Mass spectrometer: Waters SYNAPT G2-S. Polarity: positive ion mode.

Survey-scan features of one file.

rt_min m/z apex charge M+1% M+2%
0.24 357.837 4.9e2 - - -
0.62 164.919 2.3e3 - - -
0.77 125.070 3.1e3 - - -
0.77 314.082 2.9e3 - - -
0.77 123.054 2.8e3 - - -
0.77 187.056 2.5e3 - - -
0.77 205.066 2.0e3 - - -
0.77 172.096 1.9e3 - - -
0.85 169.059 2.7e3 - - -
0.85 233.111 2.7e3 - - -
0.85 241.030 2.5e3 - - -
0.85 187.107 2.5e3 - - -
0.85 126.054 2.3e3 - - -
0.85 152.069 2.1e3 - - -
0.85 196.059 2.0e3 - - -
0.85 183.075 1.9e3 - - -
0.85 147.076 1.7e3 - - -
0.85 158.911 1.7e3 - - -
0.85 242.098 1.7e3 - - -
0.85 186.074 1.5e3 - - -
0.85 194.044 1.4e3 - - -
0.85 146.117 1.4e3 - - -
0.85 220.116 1.4e3 - - -
0.85 173.091 1.3e3 - - -
0.85 378.134 1.1e3 - - -
0.85 124.038 9.1e2 - - -
0.85 491.084 8.2e2 - - -
0.85 188.090 7.5e2 - - -
0.91 112.050 3.0e3 - - -
0.91 209.054 2.6e3 - - -
0.91 190.117 2.3e3 - - -
0.91 173.054 2.3e3 - - -
0.91 154.060 1.5e3 - - -
0.91 154.085 1.2e3 - - -
0.91 274.091 1.0e3 - - -
0.99 110.034 2.5e3 - - -
0.99 242.044 2.3e3 - - -
0.99 212.005 2.3e3 - - -
0.99 444.985 2.2e3 - - -
0.99 469.102 2.1e3 - - -
